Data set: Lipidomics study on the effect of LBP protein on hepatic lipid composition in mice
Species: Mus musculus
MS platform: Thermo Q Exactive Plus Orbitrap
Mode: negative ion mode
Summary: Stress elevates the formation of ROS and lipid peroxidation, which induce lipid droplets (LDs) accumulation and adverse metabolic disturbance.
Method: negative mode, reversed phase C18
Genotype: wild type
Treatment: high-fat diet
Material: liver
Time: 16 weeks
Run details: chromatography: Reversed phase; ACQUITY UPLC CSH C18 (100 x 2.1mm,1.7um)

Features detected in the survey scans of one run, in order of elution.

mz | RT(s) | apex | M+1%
774.5404 | 629 | 1.8e5 | -
1552.1220 | 630 | 3.3e5 | 95
889.5762 | 630 | 3.1e5 | -
766.9172 | 632 | 2.1e5 | -
736.5266 | 632 | 1.9e5 | -
918.4814 | 632 | 1.6e5 | -
390.9042 | 632 | 7.6e4 | -
864.5026 | 633 | 3.8e5 | 53
953.4692 | 633 | 3.7e5 | 68
894.4463 | 633 | 2.9e5 | 40
201.1112 | 633 | 2.9e5 | -
777.6083 | 633 | 1.9e5 | -
362.8730 | 633 | 1.8e5 | -
247.8079 | 633 | 9.9e4 | -
208.8818 | 633 | 8.0e4 | -
271.1169 | 633 | 6.9e4 | -
311.1844 | 633 | 5.4e4 | -
880.5178 | 634 | 3.0e5 | 67
1624.0411 | 634 | 2.7e5 | 89
829.5319 | 634 | 1.8e5 | -
500.3642 | 634 | 1.5e5 | -
772.5874 | 634 | 1.3e5 | -
208.6307 | 634 | 1.2e5 | -
1025.4495 | 634 | 1.2e5 | -
1108.6514 | 634 | 1.1e5 | -
309.1687 | 634 | 1.1e5 | -
287.2207 | 634 | 1.1e5 | -
390.8676 | 634 | 1.0e5 | -
911.4642 | 634 | 1.0e5 | -
957.4636 | 634 | 1.0e5 | -
271.1896 | 634 | 8.1e4 | -
225.1112 | 634 | 7.8e4 | -
239.1270 | 634 | 7.6e4 | -
313.1999 | 634 | 7.3e4 | -
213.1479 | 634 | 6.2e4 | -
851.5079 | 636 | 3.5e5 | 51
837.5324 | 636 | 3.4e5 | -
980.4534 | 636 | 2.9e5 | 51
860.5361 | 636 | 2.8e5 | 55
886.4827 | 636 | 1.9e5 | 54
948.5029 | 636 | 1.6e5 | 78
1021.4524 | 636 | 1.5e5 | -
232.9299 | 636 | 1.0e5 | -
215.0661 | 636 | 8.4e4 | -
852.5691 | 636 | 8.3e4 | -
215.0236 | 636 | 8.0e4 | -
203.0077 | 636 | 6.3e4 | -
892.4802 | 637 | 2.8e5 | 36
762.5612 | 637 | 2.8e5 | -
1038.4805 | 637 | 2.3e5 | -
1032.4658 | 637 | 2.3e5 | -
868.6017 | 637 | 2.3e5 | 70
922.5753 | 637 | 1.3e5 | -
219.0854 | 637 | 6.7e4 | -
906.6184 | 639 | 6.6e4 | -
1016.5777 | 640 | 3.3e5 | -
1548.8674 | 640 | 2.4e5 | 90
815.6244 | 640 | 9.4e4 | -
791.5382 | 640 | 5.8e4 | -
827.5583 | 640 | 4.9e4 | -
1060.5639 | 641 | 3.8e5 | 54
914.5610 | 641 | 2.5e5 | 39
1128.5496 | 641 | 1.5e5 | 50
796.5811 | 641 | 1.2e5 | -
940.5628 | 641 | 1.1e5 | 67
982.5479 | 641 | 1.1e5 | -
1122.5322 | 641 | 1.0e5 | -
1050.5358 | 641 | 6.0e4 | -
214.1505 | 643 | 2.1e5 | -
986.5599 | 643 | 2.0e5 | 70
1054.5468 | 643 | 1.4e5 | -
1002.5327 | 643 | 1.4e5 | 62
908.5640 | 643 | 1.3e5 | 71
1070.5203 | 643 | 1.3e5 | -
788.5774 | 643 | 1.2e5 | -
938.5108 | 643 | 1.1e5 | -
214.4014 | 643 | 1.0e5 | -
214.1571 | 643 | 9.6e4 | -
585.4835 | 643 | 6.4e4 | -
691.5322 | 643 | 5.2e4 | -
346.0157 | 643 | 5.0e4 | -
214.4076 | 643 | 4.6e4 | -
563.5014 | 644 | 3.4e5 | 37
1455.3666 | 644 | 2.1e5 | -
838.5921 | 644 | 1.5e5 | -
1554.1419 | 644 | 1.3e5 | 126
341.1065 | 644 | 1.1e5 | -
363.7164 | 644 | 6.4e4 | -
940.6281 | 644 | 5.1e4 | -
460.3276 | 644 | 5.0e4 | -
285.1325 | 644 | 4.2e4 | -
888.4652 | 645 | 3.5e5 | 51
872.4926 | 645 | 3.4e5 | 64
827.5116 | 645 | 2.2e5 | -
1486.0762 | 645 | 2.1e5 | -
826.4961 | 645 | 1.7e5 | -
840.5014 | 645 | 1.6e5 | -
956.4529 | 645 | 1.6e5 | 69
1590.8358 | 645 | 1.4e5 | 70
770.5576 | 645 | 1.2e5 | -
892.4283 | 645 | 1.2e5 | -
581.5239 | 645 | 1.1e5 | -
924.5029 | 645 | 9.4e4 | -
377.0831 | 645 | 9.2e4 | -
895.4926 | 645 | 8.7e4 | -
954.5618 | 645 | 7.0e4 | -
208.0633 | 645 | 6.8e4 | -
762.5032 | 645 | 6.5e4 | -
469.0181 | 645 | 6.1e4 | -
486.3489 | 645 | 6.1e4 | -
267.1417 | 645 | 5.8e4 | -
299.1842 | 645 | 5.4e4 | -
243.0856 | 645 | 4.8e4 | -
818.5274 | 647 | 2.9e5 | 71
940.4793 | 647 | 2.6e5 | 53
886.5757 | 647 | 1.6e5 | 59
862.4841 | 647 | 1.5e5 | -
1008.4670 | 647 | 1.4e5 | 35
868.4798 | 647 | 1.4e5 | 52
1024.4404 | 647 | 1.3e5 | -
936.4667 | 647 | 1.1e5 | -
910.5139 | 647 | 1.0e5 | 73
894.4840 | 647 | 9.1e4 | -
270.2139 | 647 | 7.1e4 | -
214.9496 | 647 | 6.4e4 | -
663.4296 | 647 | 6.2e4 | -
223.1320 | 647 | 3.8e4 | -
574.4937 | 648 | 2.2e5 | -
1014.4827 | 648 | 2.1e5 | 40
936.5897 | 648 | 1.8e5 | -
1486.8898 | 648 | 1.6e5 | 92
1261.8086 | 648 | 1.5e5 | 64
601.5120 | 648 | 1.3e5 | 32
886.5127 | 648 | 1.0e5 | -
652.5096 | 648 | 9.6e4 | -
1082.4700 | 648 | 8.3e4 | -
1076.4551 | 648 | 7.7e4 | -
1004.5778 | 648 | 7.2e4 | -
833.5669 | 648 | 6.0e4 | -
506.3322 | 648 | 4.3e4 | -
738.5043 | 648 | 4.1e4 | -
350.1231 | 648 | 3.9e4 | -
777.5592 | 651 | 2.0e5 | -
1251.7875 | 651 | 1.8e5 | 81
858.5767 | 651 | 1.8e5 | 54
926.5648 | 651 | 7.9e4 | -
912.5325 | 651 | 5.5e4 | -
462.8753 | 652 | 2.0e5 | -
1235.7937 | 652 | 1.6e5 | 72
254.9150 | 652 | 1.4e5 | -
1100.2680 | 654 | 1.1e5 | 84
384.8594 | 654 | 1.0e5 | -
368.8868 | 654 | 9.7e4 | -
650.8645 | 654 | 9.5e4 | -
436.8747 | 654 | 8.9e4 | -
262.8779 | 654 | 7.2e4 | -
939.6247 | 654 | 6.2e4 | -
223.0265 | 654 | 5.7e4 | -
634.8211 | 654 | 4.6e4 | -
985.6304 | 654 | 4.6e4 | -
873.5608 | 654 | 4.0e4 | -
530.8623 | 655 | 1.5e5 | -
304.9124 | 655 | 1.2e5 | -
238.9299 | 655 | 1.0e5 | -
510.8784 | 655 | 1.0e5 | -
710.4553 | 655 | 9.7e4 | 41
504.8618 | 655 | 7.8e4 | -
508.8726 | 655 | 7.7e4 | -
578.8663 | 655 | 7.7e4 | -
458.8777 | 655 | 5.7e4 | -
556.8777 | 655 | 5.2e4 | -
644.8471 | 655 | 4.3e4 | -
512.8752 | 655 | 4.3e4 | -
646.8530 | 655 | 4.2e4 | -
386.8567 | 655 | 4.0e4 | -
401.9229 | 655 | 4.0e4 | -
446.9028 | 656 | 3.4e5 | -
520.9066 | 656 | 3.0e5 | -
514.8898 | 656 | 2.9e5 | -
588.8944 | 656 | 1.9e5 | -
848.5379 | 656 | 1.8e5 | 49
582.8773 | 656 | 1.6e5 | -
442.8913 | 656 | 1.3e5 | -
598.8501 | 656 | 1.3e5 | -
865.5761 | 656 | 1.0e5 | 52
844.5434 | 656 | 1.0e5 | 55
656.8816 | 656 | 9.5e4 | -
628.5492 | 656 | 8.7e4 | -
524.8453 | 656 | 8.6e4 | -
916.5255 | 656 | 8.3e4 | -
862.6031 | 656 | 8.2e4 | -
666.8371 | 656 | 8.0e4 | -
372.8992 | 656 | 7.1e4 | -
430.9252 | 656 | 7.0e4 | -
390.8896 | 656 | 7.0e4 | -
536.8806 | 656 | 7.0e4 | -
576.8600 | 656 | 6.7e4 | -
308.9139 | 656 | 6.5e4 | -
572.8494 | 656 | 6.3e4 | -
624.8654 | 656 | 6.2e4 | -
640.8373 | 656 | 5.9e4 | -
604.8688 | 656 | 5.3e4 | -
498.8461 | 656 | 5.2e4 | -
566.8337 | 656 | 5.0e4 | -
376.9011 | 656 | 5.0e4 | -
724.8683 | 656 | 4.9e4 | -
443.8625 | 656 | 4.7e4 | -
734.8248 | 656 | 4.7e4 | -
404.9266 | 656 | 4.7e4 | -
566.9001 | 656 | 4.5e4 | -
444.8884 | 656 | 4.4e4 | -
718.8513 | 656 | 4.2e4 | -
618.5208 | 656 | 4.1e4 | -
488.8906 | 656 | 4.0e4 | -
507.8726 | 656 | 3.9e4 | -
752.5559 | 658 | 3.4e5 | 49
322.9018 | 658 | 8.7e4 | -
816.6084 | 658 | 8.6e4 | -
660.8201 | 658 | 4.5e4 | -
356.9193 | 658 | 4.4e4 | -
420.9036 | 658 | 4.2e4 | -
392.8935 | 658 | 4.2e4 | -
928.5254 | 659 | 3.7e5 | 57
996.5125 | 659 | 2.0e5 | 56
596.5234 | 659 | 1.5e5 | -
678.4293 | 659 | 1.4e5 | -
1064.4992 | 659 | 1.1e5 | -
922.5105 | 659 | 8.4e4 | -
818.5648 | 659 | 6.0e4 | -
1058.4814 | 659 | 5.6e4 | -
472.8307 | 659 | 5.2e4 | -
396.8897 | 659 | 4.4e4 | -
778.5673 | 661 | 2.0e5 | -
912.5893 | 661 | 1.9e5 | 50
980.5766 | 661 | 7.9e4 | -
280.9362 | 661 | 7.4e4 | -
886.5503 | 661 | 6.9e4 | -
380.7114 | 661 | 6.3e4 | -
852.5100 | 661 | 6.0e4 | -
700.4777 | 661 | 4.8e4 | -
540.8179 | 661 | 4.3e4 | -
906.6181 | 662 | 3.5e5 | 50
950.6057 | 662 | 2.7e5 | 51
972.5121 | 662 | 2.6e5 | 51
1018.5930 | 662 | 1.4e5 | 65
247.8079 | 662 | 1.1e5 | -
894.4967 | 662 | 7.6e4 | -
1086.5793 | 662 | 7.3e4 | -
914.4815 | 662 | 6.9e4 | -
920.4986 | 662 | 5.4e4 | -
1040.4981 | 664 | 1.1e5 | -
826.5088 | 664 | 1.1e5 | -
966.4957 | 664 | 8.5e4 | -
249.8059 | 664 | 6.5e4 | -
1108.4862 | 664 | 6.4e4 | -
975.6075 | 664 | 5.7e4 | -
317.9490 | 664 | 4.4e4 | -
866.5162 | 664 | 4.0e4 | -
254.9371 | 664 | 3.8e4 | -
924.5899 | 665 | 2.0e5 | 58
730.5355 | 665 | 1.8e5 | 57
992.5765 | 665 | 1.1e5 | -
393.8910 | 665 | 4.4e4 | -
1456.8797 | 666 | 1.1e5 | 67
944.4740 | 666 | 8.3e4 | -
289.1273 | 666 | 5.4e4 | -
864.5181 | 666 | 4.7e4 | -
954.5015 | 668 | 3.6e5 | 47
848.5394 | 668 | 2.6e5 | 56
808.4990 | 668 | 1.6e5 | 50
1022.4878 | 668 | 1.5e5 | 56
844.5437 | 668 | 1.4e5 | -
880.4968 | 668 | 1.3e5 | 57
948.4844 | 668 | 1.2e5 | -
876.4858 | 668 | 1.1e5 | 48
1159.7121 | 668 | 1.0e5 | 61
1090.4754 | 668 | 9.2e4 | -
756.5503 | 668 | 8.3e4 | -
1016.4711 | 668 | 7.3e4 | -
964.4547 | 668 | 6.1e4 | -
1084.4586 | 668 | 5.9e4 | -
215.0642 | 668 | 5.8e4 | -
1158.4629 | 668 | 5.3e4 | -
332.9195 | 668 | 5.3e4 | -
903.5052 | 668 | 5.2e4 | -
385.9364 | 668 | 3.8e4 | -
276.7972 | 669 | 1.9e5 | -
916.5242 | 669 | 1.2e5 | 69
816.6082 | 669 | 8.0e4 | 61
592.8333 | 669 | 6.3e4 | -
240.9266 | 669 | 5.0e4 | -
375.8755 | 669 | 4.4e4 | -
379.9190 | 669 | 3.9e4 | -
306.9170 | 670 | 1.8e5 | -
211.8809 | 670 | 1.7e5 | -
374.9040 | 670 | 1.3e5 | -
468.8936 | 670 | 9.1e4 | -
440.8859 | 670 | 7.8e4 | -
786.6057 | 670 | 7.3e4 | -
503.8786 | 670 | 5.4e4 | -
452.8456 | 670 | 5.1e4 | -
566.8332 | 670 | 4.7e4 | -
520.8333 | 670 | 4.6e4 | -
404.9264 | 670 | 4.4e4 | -
986.6348 | 670 | 4.1e4 | -
279.8547 | 672 | 5.6e4 | -
336.9393 | 672 | 4.9e4 | -
498.9124 | 672 | 4.3e4 | -
453.9232 | 672 | 4.0e4 | -
1010.5490 | 673 | 2.5e5 | -
796.5585 | 673 | 1.7e5 | -
864.5460 | 673 | 1.1e5 | -
537.4851 | 673 | 9.5e4 | -
1004.5317 | 673 | 8.5e4 | -
215.0237 | 673 | 7.3e4 | -
214.9887 | 673 | 5.4e4 | -
215.0306 | 673 | 4.4e4 | -
936.5462 | 674 | 6.9e4 | -
201.6468 | 674 | 5.6e4 | -
506.3324 | 674 | 4.0e4 | -
965.6138 | 676 | 2.2e5 | 57
1536.8688 | 676 | 1.8e5 | 99
819.6105 | 676 | 6.7e4 | -
239.9477 | 676 | 4.0e4 | -
702.5402 | 677 | 2.1e5 | 44
1275.6971 | 677 | 1.0e5 | 91
870.6186 | 677 | 9.1e4 | -
403.2617 | 677 | 4.9e4 | -
1207.7111 | 679 | 3.3e5 | 73
958.5481 | 679 | 2.0e5 | 52
778.5712 | 679 | 1.9e5 | -
962.6738 | 679 | 1.5e5 | 58
849.5922 | 679 | 1.5e5 | 51
230.9539 | 679 | 1.5e5 | -
1007.5845 | 679 | 1.5e5 | 56
221.0228 | 679 | 1.4e5 | -
1098.5347 | 679 | 1.3e5 | 50
984.5522 | 679 | 1.2e5 | 62
793.5949 | 679 | 1.2e5 | -
772.5816 | 679 | 1.2e5 | 61
493.2388 | 679 | 1.1e5 | -
946.5801 | 679 | 1.1e5 | 59
1014.5708 | 679 | 9.4e4 | -
361.1610 | 679 | 8.8e4 | -
1166.5190 | 679 | 8.5e4 | 77
861.5817 | 679 | 7.7e4 | -
200.9061 | 679 | 6.9e4 | -
272.2295 | 679 | 6.2e4 | -
1001.5702 | 679 | 5.6e4 | -
1075.5740 | 679 | 5.2e4 | -
229.9354 | 679 | 4.5e4 | -
299.0000 | 679 | 4.4e4 | -
472.3331 | 679 | 4.2e4 | -
225.9582 | 679 | 4.1e4 | -
284.1929 | 679 | 4.1e4 | -
890.5612 | 680 | 3.7e5 | 54
962.5600 | 680 | 3.2e5 | 60
208.1506 | 680 | 3.2e5 | -
728.5551 | 680 | 2.8e5 | 29
1030.5486 | 680 | 2.7e5 | 42
978.5323 | 680 | 2.5e5 | 52
1104.5506 | 680 | 2.1e5 | 60
756.5497 | 680 | 1.9e5 | 50
377.2703 | 680 | 1.9e5 | 22
884.5652 | 680 | 1.8e5 | -
1620.2024 | 680 | 1.8e5 | 124
1500.9070 | 680 | 1.8e5 | 100
914.5093 | 680 | 1.7e5 | 54
208.1569 | 680 | 1.5e5 | -
208.4014 | 680 | 1.5e5 | -
916.5647 | 680 | 1.5e5 | 80
301.5418 | 680 | 1.5e5 | -
1688.1921 | 680 | 1.3e5 | 106
1026.5364 | 680 | 1.2e5 | 44
908.6327 | 680 | 1.0e5 | 56
1019.5365 | 680 | 9.5e4 | -
743.6031 | 680 | 8.8e4 | -
952.5506 | 680 | 8.7e4 | -
933.5818 | 680 | 8.5e4 | -
225.1476 | 680 | 8.1e4 | -
1114.5066 | 680 | 7.9e4 | 93
208.4076 | 680 | 7.8e4 | -
982.4968 | 680 | 7.4e4 | 71
281.1739 | 680 | 6.8e4 | -
214.9489 | 680 | 6.4e4 | -
1094.5213 | 680 | 6.0e4 | -
1052.5384 | 680 | 5.7e4 | 99
253.1427 | 680 | 5.2e4 | -
346.0159 | 680 | 5.1e4 | -
229.1790 | 680 | 4.3e4 | -
223.1321 | 680 | 4.2e4 | -
248.0547 | 680 | 4.0e4 | -
513.3761 | 680 | 4.0e4 | -
329.1583 | 680 | 3.8e4 | -
224.8016 | 681 | 3.1e5 | -
818.5664 | 681 | 2.9e5 | 53
226.7992 | 681 | 2.2e5 | -
1046.5192 | 681 | 1.8e5 | 52
459.3240 | 681 | 1.6e5 | -
344.1331 | 681 | 8.8e4 | -
